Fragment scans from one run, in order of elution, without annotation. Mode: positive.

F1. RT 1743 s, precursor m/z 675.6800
msms <- data.frame(mz = c(91.048, 112.121, 120.072, 120.120, 123.094, 135.117, 136.118, 147.116, 148.120, 149.130, 150.134, 162.136, 175.149, 305.244, 306.248, 307.250, 370.355, 371.358, 397.430, 421.163, 503.294, 548.477, 642.586),
  intensity = c(8, 9, 8, 8, 8, 10, 10, 18, 13, 9, 9, 11, 11, 69, 100, 30, 32, 34, 9, 9, 9, 10, 9))

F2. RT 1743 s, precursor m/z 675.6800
msms <- data.frame(mz = c(305.227, 306.226, 307.220, 369.272, 370.343),
  intensity = c(71, 100, 38, 16, 5))

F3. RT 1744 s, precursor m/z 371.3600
msms <- data.frame(mz = c(135.115, 147.138, 148.126, 149.154, 150.136, 161.069, 162.150, 163.160, 175.191, 176.152, 189.188, 190.202, 202.205, 203.261, 204.222, 205.226, 215.212, 216.268, 219.241, 220.248, 230.239, 233.241, 234.236, 243.267, 244.246, 245.234, 246.301, 257.303, 258.283, 259.277, 260.255, 272.288, 273.300, 274.295, 288.302, 289.343),
  intensity = c(34, 27, 29, 24, 24, 39, 33, 23, 26, 27, 25, 36, 20, 26, 37, 22, 23, 42, 18, 27, 35, 18, 37, 38, 100, 34, 22, 24, 60, 41, 67, 18, 20, 53, 49, 19))

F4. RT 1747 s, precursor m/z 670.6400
msms <- data.frame(mz = c(303.264, 303.939, 369.449, 370.438, 371.403, 566.057, 611.918, 614.275, 628.721, 670.631),
  intensity = c(100, 4, 19, 63, 42, 6, 5, 4, 4, 34))

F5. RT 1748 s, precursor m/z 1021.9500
msms <- data.frame(mz = c(363.376, 364.435, 368.324, 369.347, 370.341, 371.397, 649.612, 650.664, 651.683, 652.649, 653.684, 664.717, 665.765, 689.725, 690.769, 691.737, 697.653, 698.754, 699.782, 703.698, 704.740, 705.765, 719.825, 724.694, 731.834, 732.767, 733.787, 737.749, 738.784, 739.727, 744.604, 745.702, 758.879, 759.787, 801.830, 813.729),
  intensity = c(6, 6, 9, 77, 100, 28, 6, 16, 20, 43, 29, 6, 6, 5, 9, 13, 7, 7, 13, 6, 8, 10, 5, 5, 5, 18, 26, 13, 30, 41, 10, 10, 5, 11, 5, 6))

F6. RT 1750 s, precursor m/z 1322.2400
msms <- data.frame(mz = c(642.479, 871.787, 936.900, 1070.082, 1120.372, 1122.123, 1140.580, 1219.452, 1234.303, 1262.680, 1264.937, 1274.804, 1280.817, 1286.450, 1289.125, 1303.832, 1304.597, 1305.343),
  intensity = c(12, 58, 13, 12, 25, 16, 12, 16, 17, 12, 17, 21, 35, 27, 31, 100, 68, 28))

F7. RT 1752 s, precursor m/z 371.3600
msms <- data.frame(mz = c(135.091, 136.065, 147.083, 148.067, 149.134, 150.092, 161.100, 162.100, 163.151, 176.118, 177.173, 189.110, 190.118, 203.153, 204.151, 205.185, 216.171, 217.253, 220.242, 230.182, 231.190, 234.187, 235.286, 243.187, 244.176, 245.195, 248.212, 258.161, 259.190, 260.178, 261.200, 273.207, 274.221, 275.219, 288.246, 289.244),
  intensity = c(39, 35, 36, 42, 40, 33, 51, 63, 47, 38, 27, 31, 45, 39, 55, 42, 41, 35, 34, 36, 27, 60, 44, 30, 100, 72, 29, 65, 75, 54, 44, 28, 38, 47, 47, 69))

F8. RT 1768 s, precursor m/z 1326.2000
msms <- data.frame(mz = c(351.224, 760.942, 809.853, 992.007, 994.772, 1047.598, 1129.697, 1141.923, 1153.021, 1162.184, 1172.945, 1176.630, 1190.223, 1224.235, 1229.848, 1236.250, 1239.196, 1241.177, 1244.008, 1249.084, 1252.402, 1257.838, 1265.477, 1266.280, 1267.016, 1268.141, 1280.145, 1282.123, 1290.658, 1296.171, 1307.879, 1308.497, 1310.594, 1312.657, 1314.270, 1317.959),
  intensity = c(10, 13, 15, 10, 11, 11, 14, 11, 12, 11, 10, 10, 11, 19, 17, 11, 10, 30, 48, 11, 12, 22, 20, 66, 18, 41, 12, 19, 18, 27, 100, 37, 9, 12, 15, 10))

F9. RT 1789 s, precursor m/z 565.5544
msms <- data.frame(mz = c(123.078, 155.118, 165.183, 169.164, 239.195, 253.241, 281.299, 291.346, 297.298, 309.269, 331.184, 429.232, 439.258, 460.561, 467.138, 477.332, 478.287, 479.104, 480.228, 481.104, 483.228, 484.244, 489.102, 497.162, 504.210, 505.266, 506.293, 507.229, 508.850, 519.398, 520.443, 521.609, 523.526, 529.389, 547.483, 548.396),
  intensity = c(8, 6, 10, 14, 10, 15, 27, 7, 12, 41, 7, 8, 15, 9, 7, 6, 8, 21, 22, 16, 78, 18, 8, 19, 6, 36, 28, 55, 8, 17, 9, 10, 11, 9, 73, 100))

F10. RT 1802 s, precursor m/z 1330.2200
msms <- data.frame(mz = c(675.568, 676.555, 677.692, 1262.042, 1272.151, 1312.198),
  intensity = c(46, 100, 62, 5, 4, 8))

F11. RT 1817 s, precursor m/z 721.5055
msms <- data.frame(mz = c(351.207, 352.283, 353.314, 397.257, 414.222, 415.022, 445.101, 535.462, 557.388, 563.511, 572.109, 579.437, 581.623, 582.398, 597.511, 598.673, 634.674, 636.338, 637.140, 639.215, 640.183, 647.352, 653.120, 654.024, 654.979, 660.848, 661.652, 662.598, 663.570, 671.867, 678.297, 680.059, 686.836, 702.781, 703.660, 704.569),
  intensity = c(23, 44, 54, 30, 21, 25, 36, 30, 22, 20, 22, 22, 51, 22, 86, 20, 19, 100, 49, 86, 24, 22, 37, 26, 23, 73, 50, 19, 59, 18, 17, 19, 18, 76, 50, 25))

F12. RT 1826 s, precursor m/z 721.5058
msms <- data.frame(mz = c(297.229, 351.156, 352.298, 353.227, 367.189, 397.295, 489.321, 499.970, 535.313, 560.605, 571.079, 572.090, 579.216, 585.213, 595.368, 597.514, 608.540, 617.776, 623.419, 635.234, 636.121, 637.007, 638.899, 639.590, 640.311, 647.798, 653.048, 653.919, 661.521, 662.756, 663.498, 679.508, 702.737, 703.766, 704.500, 712.836),
  intensity = c(14, 30, 36, 46, 17, 33, 24, 14, 15, 14, 47, 23, 17, 13, 17, 95, 13, 13, 29, 23, 59, 28, 45, 43, 21, 25, 51, 32, 100, 29, 69, 14, 38, 59, 25, 29))

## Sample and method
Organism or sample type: Homo sapiens
Acquired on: LTQ Velos ETD
Clinical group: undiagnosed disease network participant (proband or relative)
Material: blood plasma
Method: LC-MS/MS lipidomics positive mode
Study: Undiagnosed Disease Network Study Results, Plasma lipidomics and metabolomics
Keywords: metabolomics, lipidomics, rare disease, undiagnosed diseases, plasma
